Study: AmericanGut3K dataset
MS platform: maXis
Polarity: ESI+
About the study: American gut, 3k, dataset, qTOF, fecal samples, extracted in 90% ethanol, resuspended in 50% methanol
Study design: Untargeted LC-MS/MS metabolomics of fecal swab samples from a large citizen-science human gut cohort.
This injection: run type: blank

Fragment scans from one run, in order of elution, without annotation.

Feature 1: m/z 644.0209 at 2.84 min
(183.9762,15%)
(192.8960,10%)
(270.8843,17%)
(271.1943,12%)
(272.9755,10%)
(398.8769,12%)
(420.9902,12%)
(432.5056,11%)
(449.0374,17%)
(464.8760,12%)
(474.0680,11%)
(494.9535,10%)
(512.9938,20%)
(527.6082,12%)
(544.6693,12%)
(586.1754,12%)
(593.4148,10%)
(601.9828,10%)
(602.0187,21%)
(609.1388,16%)
(637.9697,12%)
(641.0038,100%)

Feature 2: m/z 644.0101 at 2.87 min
(152.1169,8%)
(210.8949,9%)
(231.9459,7%)
(238.1278,8%)
(268.9781,8%)
(297.9195,7%)
(369.1119,7%)
(369.3903,10%)
(393.9760,7%)
(410.8262,8%)
(427.0810,11%)
(446.0307,9%)
(477.5458,7%)
(482.9275,8%)
(515.4538,8%)
(529.8895,9%)
(598.9646,7%)
(602.0239,10%)
(621.8447,8%)
(641.0073,20%)
(641.5175,9%)
(644.0108,100%)

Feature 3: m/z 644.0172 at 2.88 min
(183.0669,11%)
(222.9866,8%)
(290.8430,7%)
(297.0276,9%)
(311.8028,9%)
(329.9232,8%)
(336.9430,8%)
(385.3198,10%)
(443.0969,8%)
(452.8228,8%)
(455.9679,7%)
(457.4716,12%)
(515.8334,9%)
(538.7100,8%)
(582.0118,7%)
(591.5068,11%)
(594.9566,8%)
(599.9512,8%)
(602.0126,32%)
(639.9675,13%)
(641.0032,53%)
(644.0150,100%)

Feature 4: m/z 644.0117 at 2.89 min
(219.0975,7%)
(241.0737,6%)
(309.9436,5%)
(366.9771,6%)
(369.8173,5%)
(426.3819,10%)
(470.9883,9%)
(477.9856,6%)
(512.9300,5%)
(518.0110,5%)
(522.7548,6%)
(548.6379,10%)
(559.8402,9%)
(583.8828,7%)
(593.0585,5%)
(602.0289,7%)
(603.0245,11%)
(620.3723,8%)
(641.0096,22%)
(641.4607,6%)
(641.5071,9%)
(644.0145,100%)

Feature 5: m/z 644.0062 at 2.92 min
(219.9216,8%)
(287.9489,5%)
(289.1433,5%)
(297.0076,9%)
(374.9440,7%)
(391.0379,7%)
(391.9537,7%)
(410.4286,5%)
(449.0240,6%)
(488.1786,6%)
(516.9352,5%)
(559.9507,6%)
(582.0115,7%)
(584.8643,5%)
(587.1906,6%)
(596.8510,6%)
(602.0380,9%)
(609.0624,7%)
(639.9860,8%)
(641.0067,28%)
(642.3706,8%)
(644.0067,100%)

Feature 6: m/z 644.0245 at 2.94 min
(90.9756,29%)
(221.9812,19%)
(266.9890,20%)
(282.0623,28%)
(305.8646,30%)
(312.8220,25%)
(359.1024,44%)
(373.9685,22%)
(377.3571,20%)
(381.0145,21%)
(410.9847,25%)
(430.9438,27%)
(494.8862,21%)
(502.9875,20%)
(556.7769,21%)
(589.8054,31%)
(602.0253,63%)
(607.9228,23%)
(637.9864,20%)
(641.0092,100%)
(641.5123,20%)
(642.1456,41%)

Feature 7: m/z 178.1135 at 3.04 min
(86.9736,49%)
(119.0500,100%)
(132.0004,49%)
(134.0091,54%)
(137.9648,39%)
(150.1138,78%)
(167.0204,76%)
(172.9481,46%)

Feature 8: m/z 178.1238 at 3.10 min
(77.0050,20%)
(91.0539,16%)
(112.9081,24%)
(119.0485,100%)
(136.9306,23%)
(140.9960,17%)
(145.1114,37%)
(150.9660,54%)

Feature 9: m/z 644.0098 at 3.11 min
(97.9877,9%)
(117.0695,7%)
(179.1142,11%)
(209.0430,7%)
(232.8815,7%)
(236.8995,9%)
(270.9848,7%)
(292.8571,7%)
(295.9278,7%)
(310.0114,8%)
(315.8999,10%)
(360.1314,7%)
(388.9605,8%)
(431.0165,7%)
(435.9695,8%)
(522.9523,14%)
(595.2389,8%)
(602.0247,13%)
(622.0203,8%)
(628.3708,10%)
(640.9944,24%)
(644.0092,100%)

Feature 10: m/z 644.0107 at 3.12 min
(149.0824,3%)
(248.9299,4%)
(260.9170,3%)
(305.0341,6%)
(316.9691,3%)
(320.1761,3%)
(336.9035,5%)
(373.0223,4%)
(478.9128,3%)
(513.1807,4%)
(547.0814,4%)
(549.8921,4%)
(569.8342,4%)
(601.0468,3%)
(602.0284,5%)
(604.9127,3%)
(632.7926,4%)
(633.1707,4%)
(640.7944,4%)
(640.9969,22%)
(641.5471,6%)
(644.0119,100%)

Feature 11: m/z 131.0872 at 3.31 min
(85.0403,11%)
(86.0944,21%)
(88.0081,11%)
(90.9473,6%)
(91.0525,5%)
(116.0610,7%)
(118.9195,6%)
(131.0857,100%)

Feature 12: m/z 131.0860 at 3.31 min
(86.0951,22%)
(105.0388,9%)
(122.0211,17%)
(131.0839,100%)

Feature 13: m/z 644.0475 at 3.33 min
(142.9501,57%)
(150.8842,49%)
(220.0211,63%)
(245.9274,49%)
(249.9881,47%)
(254.9939,51%)
(327.3633,73%)
(331.1278,55%)
(331.3233,63%)
(352.9503,53%)
(387.8812,67%)
(471.7647,69%)
(475.5690,53%)
(479.0661,71%)
(486.0325,67%)
(510.4872,71%)
(539.9919,67%)
(583.0532,47%)
(587.0276,53%)
(601.9761,45%)
(602.0281,100%)
(618.4521,47%)

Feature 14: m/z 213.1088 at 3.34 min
(84.9568,10%)
(125.9887,9%)
(141.0720,6%)
(143.9934,14%)
(149.9348,11%)
(157.0602,6%)
(186.9849,6%)
(195.1239,10%)
(203.9740,7%)
(213.1087,100%)

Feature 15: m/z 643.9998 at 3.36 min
(103.0477,41%)
(237.9278,30%)
(260.9908,37%)
(321.0302,59%)
(329.0181,48%)
(357.9468,44%)
(384.9513,32%)
(394.8449,30%)
(428.0217,32%)
(429.8538,30%)
(483.5561,30%)
(494.9106,29%)
(502.8929,29%)
(518.0111,36%)
(550.9277,33%)
(602.0156,81%)
(602.9977,38%)
(606.2524,42%)
(617.9756,37%)
(621.1120,30%)
(637.9586,32%)
(641.0014,100%)

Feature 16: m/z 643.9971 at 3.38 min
(254.9591,4%)
(273.1147,5%)
(298.9873,6%)
(327.3704,8%)
(349.8112,4%)
(368.8255,4%)
(455.4978,4%)
(479.7000,4%)
(494.9322,10%)
(495.9236,5%)
(547.1985,5%)
(553.0485,7%)
(563.8265,5%)
(574.1453,5%)
(581.1400,7%)
(582.0144,5%)
(604.0150,5%)
(622.0381,5%)
(626.0211,4%)
(640.9864,18%)
(641.9910,4%)
(644.0056,100%)

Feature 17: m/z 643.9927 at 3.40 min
(227.0936,46%)
(310.8770,30%)
(332.9675,35%)
(334.8420,37%)
(363.9329,30%)
(373.2287,35%)
(381.0715,49%)
(501.9903,35%)
(517.9945,30%)
(528.3350,40%)
(535.8265,33%)
(538.9952,51%)
(545.9186,33%)
(563.0226,37%)
(579.3887,32%)
(596.0096,39%)
(602.0199,70%)
(604.6354,39%)
(605.0361,33%)
(622.0160,97%)
(637.9708,60%)
(640.9990,100%)

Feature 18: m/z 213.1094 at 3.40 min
(84.9597,16%)
(129.0646,9%)
(133.0887,6%)
(153.0910,7%)
(162.0055,6%)
(195.1344,8%)
(213.1088,100%)

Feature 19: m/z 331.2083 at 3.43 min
(158.9932,9%)
(172.0252,9%)
(200.9966,9%)
(227.1967,14%)
(228.9146,12%)
(244.9063,7%)
(251.0003,7%)
(257.9493,6%)
(272.9260,5%)
(288.0042,10%)
(306.9274,7%)
(329.2216,6%)
(331.2082,100%)

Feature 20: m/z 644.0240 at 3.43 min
(144.9794,55%)
(237.0384,60%)
(238.9021,48%)
(244.9158,36%)
(270.0116,55%)
(271.9593,55%)
(278.9426,47%)
(330.9640,53%)
(338.9995,57%)
(351.1005,43%)
(352.0138,38%)
(371.1297,43%)
(413.9763,38%)
(426.1744,43%)
(444.8268,38%)
(450.8102,52%)
(553.8351,38%)
(602.0159,38%)
(604.8962,40%)
(622.0284,100%)
(640.9910,86%)
(641.5172,64%)

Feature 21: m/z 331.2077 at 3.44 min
(117.9956,7%)
(152.9595,4%)
(178.8881,5%)
(213.9823,9%)
(227.1983,4%)
(250.9129,9%)
(255.1047,12%)
(262.9354,5%)
(302.9128,4%)
(302.9382,6%)
(307.2094,5%)
(308.9100,6%)
(309.8262,6%)
(313.1986,7%)
(328.9931,5%)
(329.1582,6%)
(329.1907,13%)
(331.2075,100%)

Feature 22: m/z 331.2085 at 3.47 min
(161.9968,4%)
(165.9645,3%)
(249.2486,3%)
(257.8921,4%)
(274.1720,2%)
(295.1605,2%)
(307.1831,4%)
(319.0687,3%)
(329.1950,21%)
(331.2079,100%)

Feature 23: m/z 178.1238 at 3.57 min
(116.0024,5%)
(116.0666,5%)
(117.9280,4%)
(119.0479,12%)
(131.0383,9%)
(132.0646,5%)
(135.9265,5%)
(142.9930,8%)
(176.0397,7%)
(178.1206,100%)

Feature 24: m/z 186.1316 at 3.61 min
(77.0230,5%)
(94.0384,7%)
(103.0561,7%)
(127.0927,15%)
(127.9695,5%)
(129.9518,6%)
(140.9952,9%)
(141.0916,6%)
(143.9986,6%)
(144.0574,7%)
(145.1032,17%)
(159.9708,9%)
(161.9733,6%)
(163.1149,100%)
(163.9386,5%)
(164.0670,8%)
(164.1138,10%)
(174.9729,5%)
(181.1228,17%)
(181.9513,9%)
(182.1224,5%)
(184.0628,10%)

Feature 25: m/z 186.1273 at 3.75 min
(84.9595,7%)
(117.9750,5%)
(127.0923,19%)
(135.0723,11%)
(135.9848,12%)
(145.1041,53%)
(159.0128,7%)
(161.0974,9%)
(162.9998,7%)
(163.1143,100%)
(164.0096,7%)
(165.9718,7%)
(167.9823,10%)
(181.1269,25%)
(186.1299,31%)

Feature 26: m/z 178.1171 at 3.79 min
(87.0395,16%)
(91.0557,39%)
(101.9439,21%)
(119.0471,100%)
(144.0884,18%)
(153.9770,22%)
(161.1274,14%)
(163.0792,16%)

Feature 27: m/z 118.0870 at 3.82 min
(76.9294,6%)
(118.0836,100%)

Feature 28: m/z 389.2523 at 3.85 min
(125.0940,3%)
(133.0915,3%)
(165.1635,3%)
(175.1439,2%)
(209.0056,2%)
(240.9256,3%)
(248.9373,3%)
(269.9325,3%)
(272.0337,3%)
(286.9117,2%)
(321.0294,2%)
(322.0923,3%)
(347.8823,2%)
(350.0279,3%)
(352.0738,2%)
(358.0070,4%)
(361.3858,3%)
(373.2241,3%)
(375.9901,2%)
(387.2093,2%)
(387.2397,3%)
(389.2495,100%)

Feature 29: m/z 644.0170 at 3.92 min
(336.1115,11%)
(348.7461,6%)
(358.8571,7%)
(389.9819,8%)
(430.9658,7%)
(433.1074,7%)
(436.9709,6%)
(468.1147,7%)
(520.4489,5%)
(520.8904,6%)
(545.0121,5%)
(558.5812,7%)
(568.6224,5%)
(577.1308,11%)
(580.0167,6%)
(602.0315,6%)
(603.0373,5%)
(605.1807,6%)
(611.5187,7%)
(641.0024,19%)
(642.0546,6%)
(644.0103,100%)

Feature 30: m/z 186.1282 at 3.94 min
(79.0185,7%)
(84.9575,7%)
(90.9443,4%)
(127.0889,13%)
(128.0941,4%)
(139.9972,5%)
(143.9312,4%)
(143.9656,4%)
(143.9994,6%)
(145.1058,31%)
(148.0580,9%)
(158.0129,5%)
(163.1148,100%)
(165.0992,7%)
(171.0666,5%)
(181.1264,17%)
(181.9477,6%)
(186.1302,24%)

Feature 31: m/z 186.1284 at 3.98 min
(79.0225,5%)
(83.0858,4%)
(84.9585,9%)
(89.0427,8%)
(93.0339,4%)
(117.9757,4%)
(124.9698,5%)
(127.0928,20%)
(128.9480,9%)
(135.0095,8%)
(140.9860,4%)
(144.9940,8%)
(145.1024,29%)
(145.9267,5%)
(146.1049,8%)
(163.1150,100%)
(163.9413,10%)
(164.1098,12%)
(170.9693,5%)
(181.1225,34%)
(183.1222,5%)
(186.1316,21%)

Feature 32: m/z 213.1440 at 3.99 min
(129.9797,8%)
(137.0980,6%)
(162.9981,7%)
(178.0266,6%)
(189.9999,4%)
(195.1283,10%)
(196.1210,9%)
(200.1013,13%)
(202.7780,9%)
(213.1447,100%)

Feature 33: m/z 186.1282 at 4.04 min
(75.0278,11%)
(79.0193,8%)
(84.9578,12%)
(97.9904,6%)
(107.0539,7%)
(122.9148,5%)
(125.0784,6%)
(125.9807,5%)
(127.0946,18%)
(128.9466,7%)
(138.0336,7%)
(139.9875,6%)
(145.1026,31%)
(145.9306,7%)
(162.0044,6%)
(163.1126,100%)
(164.1070,7%)
(164.1252,9%)
(166.0822,7%)
(181.1220,46%)
(181.9478,6%)
(186.1285,19%)

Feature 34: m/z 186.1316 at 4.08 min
(75.0237,15%)
(79.0205,15%)
(89.0395,5%)
(93.0360,7%)
(126.0543,8%)
(127.0931,40%)
(129.0223,9%)
(130.9478,10%)
(134.0126,6%)
(145.1002,22%)
(146.1066,10%)
(161.9652,8%)
(163.0005,7%)
(163.1151,100%)
(163.9638,6%)
(164.1173,21%)
(170.9768,10%)
(181.0148,7%)
(181.1241,46%)
(186.1345,43%)

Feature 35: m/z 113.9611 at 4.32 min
(90.9487,21%)
(96.0044,7%)
(113.9629,100%)

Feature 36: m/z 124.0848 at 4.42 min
(99.9466,5%)
(102.9717,7%)
(119.9742,4%)
(124.0865,100%)

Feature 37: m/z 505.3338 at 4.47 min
(80.9477,2%)
(89.0613,2%)
(205.1041,2%)
(207.0811,2%)
(209.1008,3%)
(236.9704,3%)
(256.9142,2%)
(261.1533,2%)
(267.0215,2%)
(270.9393,2%)
(289.0051,2%)
(297.0832,3%)
(315.1738,2%)
(376.1525,2%)
(420.9487,2%)
(445.0107,3%)
(454.7241,2%)
(478.9886,2%)
(481.9901,3%)
(483.2164,3%)
(503.3397,2%)
(505.3329,100%)

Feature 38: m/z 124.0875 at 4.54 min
(113.9475,5%)
(124.0860,100%)

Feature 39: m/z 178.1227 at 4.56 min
(86.9723,5%)
(91.0552,16%)
(119.0513,46%)
(119.0819,10%)
(126.9942,5%)
(135.9194,5%)
(140.9973,8%)
(157.0719,9%)
(178.1203,100%)

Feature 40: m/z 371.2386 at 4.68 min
(102.0186,24%)
(140.9415,29%)
(147.0771,24%)
(157.0844,36%)
(195.1766,37%)
(224.9707,24%)
(227.9584,23%)
(237.1370,49%)
(253.0784,23%)
(270.9204,27%)
(290.9304,42%)
(299.2805,43%)
(313.9398,33%)
(328.8067,26%)
(328.9947,34%)
(338.9969,30%)
(343.1415,40%)
(346.0028,34%)
(346.0499,24%)
(352.9467,33%)
(358.0136,25%)
(371.2375,100%)

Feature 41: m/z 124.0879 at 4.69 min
(84.9357,4%)
(113.0346,8%)
(117.9571,4%)
(124.0858,100%)

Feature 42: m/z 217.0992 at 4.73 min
(115.9907,56%)
(119.0063,58%)
(151.9379,89%)
(172.1232,78%)
(173.1352,100%)
(174.9524,64%)
(174.9935,94%)
(195.0386,69%)

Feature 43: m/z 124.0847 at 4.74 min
(84.0430,6%)
(84.9593,7%)
(113.9599,4%)
(124.0862,100%)

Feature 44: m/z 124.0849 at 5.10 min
(84.0448,7%)
(115.9624,7%)
(116.9738,4%)
(121.0312,9%)
(124.0856,100%)

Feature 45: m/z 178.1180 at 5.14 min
(91.0561,18%)
(119.0466,26%)
(120.0463,8%)
(136.9283,7%)
(140.9941,5%)
(159.0077,14%)
(172.9518,6%)
(175.0376,6%)
(178.1206,100%)

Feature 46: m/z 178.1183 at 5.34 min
(85.0060,9%)
(91.0579,6%)
(92.0479,11%)
(116.0013,7%)
(119.0488,16%)
(120.0505,13%)
(124.0854,6%)
(178.1215,100%)

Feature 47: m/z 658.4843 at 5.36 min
(101.0965,10%)
(117.0898,100%)
(162.9163,8%)
(173.1181,8%)
(175.1365,23%)
(233.1710,27%)
(282.8968,8%)
(291.2173,32%)
(292.2185,8%)
(349.2664,14%)
(384.2509,10%)
(396.9958,13%)
(407.3087,8%)
(425.2949,11%)
(466.3541,12%)
(504.9694,8%)
(511.9510,8%)
(534.0024,9%)
(543.1529,9%)
(578.0614,10%)
(602.0396,8%)
(634.9930,9%)

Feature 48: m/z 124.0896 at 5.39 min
(83.0596,100%)
(99.9412,60%)
(113.9639,71%)

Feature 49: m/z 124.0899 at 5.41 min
(83.0594,93%)
(105.0438,100%)
(117.9574,75%)

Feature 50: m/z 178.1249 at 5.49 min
(91.0504,8%)
(97.9893,6%)
(119.0493,25%)
(133.0999,7%)
(138.0647,7%)
(159.0089,7%)
(178.1216,100%)

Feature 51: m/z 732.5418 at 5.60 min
(117.0934,25%)
(117.9957,24%)
(119.0986,39%)
(175.1236,43%)
(195.0062,37%)
(233.1738,28%)
(279.0005,33%)
(321.1752,22%)
(399.2230,30%)
(414.9952,28%)
(447.3017,32%)
(474.0731,33%)
(503.1816,43%)
(509.8295,28%)
(541.9811,33%)
(568.8661,29%)
(662.0566,29%)
(694.9799,29%)
(715.5349,87%)
(717.5181,26%)
(730.0009,25%)
(732.5392,100%)

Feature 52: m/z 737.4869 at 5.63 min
(99.0762,60%)
(117.0905,48%)
(191.8894,75%)
(208.9447,65%)
(215.1118,65%)
(234.1873,100%)
(399.2354,48%)
(415.0893,48%)
(579.7642,68%)
(586.9802,55%)
(627.0415,55%)
(635.0240,70%)
(640.2267,50%)
(655.3597,60%)
(689.0273,85%)
(696.0569,88%)
(698.9979,50%)
(701.0439,55%)
(702.0640,50%)
(722.7443,90%)
(735.1158,55%)
(735.2374,83%)

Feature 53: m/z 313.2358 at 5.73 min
(95.0509,7%)
(119.0287,13%)
(127.1114,7%)
(135.1121,8%)
(165.1275,12%)
(174.8700,6%)
(200.1038,12%)
(241.9650,8%)
(254.1389,8%)
(265.1292,7%)
(267.0773,7%)
(267.9985,5%)
(278.2189,8%)
(295.1707,9%)
(295.2284,6%)
(297.2418,11%)
(313.2332,100%)

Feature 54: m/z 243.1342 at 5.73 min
(86.1048,75%)
(114.9074,100%)
(205.1903,82%)
(209.1308,89%)
(240.7374,57%)

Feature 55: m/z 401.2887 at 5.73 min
(80.9461,7%)
(115.9588,7%)
(136.0736,8%)
(149.9567,7%)
(228.0093,8%)
(245.9362,7%)
(257.1471,10%)
(265.9394,7%)
(307.2581,9%)
(312.1020,9%)
(325.2155,15%)
(325.9843,10%)
(333.2608,6%)
(351.9580,7%)
(356.9984,21%)
(360.3180,6%)
(366.1455,5%)
(366.9599,10%)
(377.0098,5%)
(378.9976,10%)
(399.2615,23%)
(401.2858,100%)

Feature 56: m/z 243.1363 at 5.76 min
(85.1001,9%)
(100.1182,11%)
(159.9992,11%)
(175.0363,9%)
(179.1478,11%)
(218.0486,13%)
(227.2025,10%)
(243.1348,100%)

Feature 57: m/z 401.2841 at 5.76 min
(125.0192,8%)
(125.0346,11%)
(133.9639,6%)
(168.0383,7%)
(229.9121,6%)
(243.9409,8%)
(246.0795,5%)
(255.1379,8%)
(256.9837,6%)
(265.9698,6%)
(285.9414,5%)
(311.2094,5%)
(325.9782,5%)
(327.9571,6%)
(336.9838,6%)
(347.1723,5%)
(356.9905,8%)
(381.9842,7%)
(383.1028,7%)
(383.8581,7%)
(393.9576,12%)
(401.2899,100%)

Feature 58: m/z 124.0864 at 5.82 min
(84.0457,8%)
(124.0868,100%)

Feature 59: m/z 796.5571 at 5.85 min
(171.1469,5%)
(175.1256,6%)
(199.1189,8%)
(248.9763,9%)
(460.3745,8%)
(516.9707,5%)
(535.9936,5%)
(551.3359,7%)
(575.0535,5%)
(668.9474,7%)
(671.0850,5%)
(676.5438,5%)
(677.1259,6%)
(690.0344,9%)
(692.1417,5%)
(694.0892,5%)
(695.0742,5%)
(705.0353,5%)
(727.9200,6%)
(729.8649,6%)
(732.9498,6%)
(796.5476,100%)

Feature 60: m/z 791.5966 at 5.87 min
(117.0933,100%)
(126.0307,37%)
(168.0334,40%)
(175.1309,51%)
(233.1740,25%)
(291.2097,25%)
(295.1493,30%)
(296.0074,26%)
(325.2238,31%)
(358.8892,49%)
(523.3729,43%)
(531.0157,26%)
(603.2682,30%)
(609.4723,30%)
(632.8499,26%)
(698.9306,41%)
(719.7584,30%)
(773.5421,30%)
(773.5745,37%)
(774.4575,41%)
(774.5602,48%)
(789.6726,33%)

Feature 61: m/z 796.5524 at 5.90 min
(126.9801,6%)
(177.0571,6%)
(272.0256,7%)
(337.2179,7%)
(382.2570,6%)
(457.9500,6%)
(540.0676,5%)
(677.2726,4%)
(704.4140,5%)
(715.0111,6%)
(721.0422,8%)
(728.2791,4%)
(730.9903,5%)
(757.0789,5%)
(770.5087,4%)
(793.5713,6%)
(796.5510,100%)

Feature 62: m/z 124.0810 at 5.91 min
(79.0539,39%)
(83.0595,61%)
(107.0594,88%)
(121.0201,100%)

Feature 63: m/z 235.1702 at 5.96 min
(125.0296,10%)
(168.9461,7%)
(176.0842,9%)
(194.9423,6%)
(199.9880,12%)
(203.0871,7%)
(220.1392,8%)
(235.1665,100%)
